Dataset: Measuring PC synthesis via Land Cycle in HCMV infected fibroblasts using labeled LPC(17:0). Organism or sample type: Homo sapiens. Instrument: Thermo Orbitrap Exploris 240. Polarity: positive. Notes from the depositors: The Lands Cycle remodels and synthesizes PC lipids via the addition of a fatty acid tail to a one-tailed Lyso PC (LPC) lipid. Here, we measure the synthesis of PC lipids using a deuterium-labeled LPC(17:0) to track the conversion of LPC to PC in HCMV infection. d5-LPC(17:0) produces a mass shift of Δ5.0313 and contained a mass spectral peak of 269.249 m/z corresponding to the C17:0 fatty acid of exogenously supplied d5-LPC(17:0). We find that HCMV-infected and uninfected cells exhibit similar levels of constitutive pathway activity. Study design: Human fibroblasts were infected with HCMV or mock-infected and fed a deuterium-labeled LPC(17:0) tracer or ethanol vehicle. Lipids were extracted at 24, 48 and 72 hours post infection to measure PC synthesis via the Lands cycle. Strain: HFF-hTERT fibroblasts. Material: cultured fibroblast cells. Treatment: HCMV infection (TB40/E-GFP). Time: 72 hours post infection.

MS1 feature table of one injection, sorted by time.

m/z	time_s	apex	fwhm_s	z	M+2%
818.3583	120	2.0e5	21	1	-
435.2143	120	1.2e5	26	-	-
259.1691	120	1.1e5	12	-	-
488.2473	120	1.0e5	22	1	54
281.1019	120	9.2e4	12	-	-
219.1742	120	8.9e4	21	-	-
387.1802	120	5.9e4	16	-	-
528.2952	120	5.6e4	10	-	-
478.3162	121	8.2e4	19	-	-
533.2505	121	5.2e4	23	-	-
418.1967	121	4.7e4	9	-	-
308.7623	121	4.5e4	11	-	-
251.1642	121	4.4e4	16	-	-
541.3946	122	9.0e4	26	-	-
277.1796	122	7.1e4	7	-	-
527.2987	123	6.1e4	10	-	-
466.2587	123	5.2e4	21	-	-
602.4471	123	4.5e4	4	-	-
218.1539	123	8.8e4	10	-	-
209.1171	123	8.1e4	4	-	-
205.1223	123	4.6e4	9	-	-
413.2170	123	4.5e4	26	-	-
400.1812	124	4.1e4	14	-	-
304.2998	125	4.3e4	8	-	-
209.1171	126	9.4e4	3	-	-
311.1294	127	8.4e4	9	-	-
483.3525	127	6.7e4	12	-	-
532.2542	127	4.4e4	21	-	-
249.1849	127	4.1e4	6	-	-
223.0636	128	4.1e4	31	-	-
616.4627	131	5.2e5	28	1	9
249.1825	131	3.2e5	33	1	-
277.1797	131	6.5e4	11	-	-
208.2060	131	5.5e4	12	-	-
560.4271	131	4.2e4	27	-	-
461.2107	132	1.3e5	31	1	-
277.1434	132	4.7e4	12	-	-
460.2142	132	4.3e4	22	-	-
239.1618	132	4.2e4	7	-	-
660.4889	132	4.2e4	23	-	-
285.0943	133	4.6e4	20	-	-
409.2373	137	7.4e4	28	1	-
311.1294	138	6.0e4	7	-	-
209.1171	139	8.4e4	7	-	-
307.2478	139	6.4e4	20	-	-
674.5044	140	3.5e5	23	1	8
431.2192	140	8.6e4	30	-	-
294.1851	140	4.1e4	17	-	-
363.2318	141	4.9e4	24	-	-
277.1797	142	5.2e4	6	-	-
556.2751	142	6.3e4	21	-	-
311.1295	144	6.6e4	10	-	-
322.1801	145	7.2e4	21	-	-
265.1796	148	4.1e4	10	-	-
273.0909	150	1.3e5	33	-	-
395.2065	151	4.6e4	21	-	-
484.2542	152	2.9e5	25	1	6
732.5464	153	1.4e5	26	1	13
277.1798	153	8.4e4	15	-	-
288.2533	154	3.3e5	35	1	-
310.2352	154	7.2e4	39	1	-
357.1471	160	5.3e4	44	-	-
277.1797	161	7.8e4	7	-	-
517.2468	161	7.8e4	54	-	-
390.1701	166	8.4e4	28	-	-
790.5880	172	7.0e4	22	1	-
237.1849	172	5.0e4	26	-	-
299.1616	172	4.2e4	37	-	-
200.2009	173	2.2e5	39	-	-
516.2434	175	1.9e5	54	-	-
201.2042	176	5.7e4	32	-	-
345.1849	182	1.4e5	36	1	-
383.2041	188	1.3e5	29	1	-
301.1409	189	7.0e4	27	1	-
361.2221	191	1.0e5	26	1	-
664.4629	191	4.4e4	10	1	-
620.4367	192	4.6e4	21	1	-
399.2507	193	1.8e5	22	-	-
371.1627	203	4.7e4	56	-	-
468.3085	210	4.8e4	46	-	-
329.2111	231	4.9e4	23	1	-
670.3267	233	4.5e4	37	1	-
209.1172	237	8.6e4	95	-	-
209.1171	240	1.0e5	5	-	-
494.3241	241	1.4e5	41	1	-
403.2327	244	7.9e4	23	-	-
425.2146	248	9.5e4	25	-	-
522.3189	249	1.3e5	25	1	-
502.2928	253	1.7e5	25	-	-
546.2567	253	5.3e4	21	-	-
526.2928	254	9.9e4	21	1	-
524.2747	255	9.8e4	16	-	-
503.2961	256	5.9e4	14	-	-
537.3452	256	5.0e4	14	-	-
361.2737	256	4.7e4	18	-	-
568.3395	256	4.7e4	24	-	-
544.3397	257	1.4e5	21	-	-
548.2746	257	6.6e4	12	-	-
385.1784	257	6.0e4	24	-	-
372.1594	257	6.1e4	19	-	-
482.3241	257	4.4e4	29	-	-
520.3397	261	6.1e4	18	1	-
555.2909	261	4.7e4	20	-	-
508.3397	261	4.2e4	17	-	-
556.4416	262	4.8e4	17	-	-
552.2696	262	1.5e5	17	-	-
311.1793	262	8.5e4	20	-	-
530.2876	263	2.6e5	17	1	-
316.1775	263	7.5e4	13	-	-
596.3345	264	8.6e4	16	-	-
572.3345	265	3.2e5	16	-	-
554.2875	265	1.3e5	19	-	-
389.2687	265	6.9e4	11	1	-
598.2514	265	4.6e4	16	-	-
228.2321	266	1.9e5	20	1	-
548.3346	266	9.1e4	19	1	-
528.3082	266	5.3e4	14	-	-
553.2731	266	4.6e4	18	-	-
574.2514	267	9.6e4	17	-	-
576.2694	267	6.2e4	18	1	-
315.1742	267	2.7e5	14	-	-
573.3379	267	9.1e4	18	-	-
724.4390	267	4.3e4	17	-	-
309.2059	267	4.2e4	36	-	-
558.4210	267	4.1e4	29	-	-
896.4623	268	1.3e5	7	1	-
720.4099	268	4.3e4	21	-	-
485.2726	269	7.3e4	4	-	-
581.3639	269	4.8e4	12	-	-
277.1797	270	7.0e4	56	-	-
550.2903	270	4.8e4	8	-	-
377.3262	270	4.3e4	22	-	-
325.2348	271	8.0e4	12	-	-
598.3500	271	7.3e4	15	-	-
330.3366	271	4.4e4	22	-	-
336.3260	272	7.2e4	14	-	-
725.3654	272	4.1e4	7	-	-
649.4265	273	1.1e5	20	-	-
594.3763	274	1.8e5	16	1	-
580.3606	274	1.1e5	15	-	-
504.3082	275	1.1e5	14	-	-
399.2506	275	7.5e4	14	-	-
556.3030	275	7.2e4	13	-	-
696.4439	275	5.9e4	16	-	-
285.2423	275	4.7e4	16	-	-
908.5505	275	4.4e4	26	-	-
454.2929	276	6.9e4	10	-	-
492.3237	276	4.5e4	13	-	-
546.3551	276	1.4e5	16	1	-
225.0368	276	1.1e5	12	-	-
526.2903	276	9.3e4	13	-	-
319.2842	276	4.3e4	11	-	-
608.3920	277	3.6e5	14	1	7
518.3216	277	2.0e5	15	1	-
288.9219	277	9.4e4	143	-	-
226.0447	277	8.6e4	12	-	-
438.3788	277	8.5e4	30	-	-
531.2716	277	8.4e4	12	-	-
670.4287	277	5.3e4	10	-	-
394.3527	277	5.2e4	16	-	-
476.2746	277	4.9e4	13	-	-
524.3345	278	3.5e5	12	1	-
213.0368	278	3.1e5	12	1	-
251.0467	278	6.6e4	14	-	-
481.3117	278	6.5e4	9	-	-
548.2723	278	5.9e4	10	-	-
648.4231	279	2.5e5	26	-	-
502.2903	279	1.6e5	13	-	-
583.3238	279	9.6e4	12	-	-
239.0525	279	6.8e4	11	-	-
339.2892	279	6.1e4	16	-	-
527.3194	279	4.8e4	28	-	-
545.3406	279	4.7e4	20	-	-
622.4075	280	2.2e5	17	1	-
358.3678	280	1.1e5	20	1	-
606.3763	280	8.5e4	11	1	-
291.0813	280	8.4e4	11	-	-
491.3607	280	6.5e4	13	-	-
272.0985	280	5.6e4	11	-	-
517.2466	280	4.3e4	12	-	-
480.3083	281	1.9e5	15	-	-
574.3500	281	1.8e5	12	-	-
623.3162	281	7.5e4	11	-	-
253.0682	281	7.1e4	11	-	-
258.2701	281	6.9e4	28	-	-
352.3209	281	4.8e4	11	-	-
574.3160	281	4.7e4	24	-	-
620.3918	281	1.9e5	11	1	-
232.0757	282	5.5e4	11	-	-
379.2381	282	4.6e4	9	-	-
532.3032	283	1.3e5	11	1	-
250.0863	283	7.5e4	10	-	-
303.2318	283	5.6e4	14	-	-
552.2672	284	7.3e4	10	1	-
575.3535	284	5.7e4	12	-	-
240.0603	284	5.0e4	15	-	-
372.2896	284	4.6e4	7	-	-
600.4679	284	4.4e4	39	-	-
508.3032	285	1.4e5	11	1	-
554.2853	285	7.5e4	10	-	-
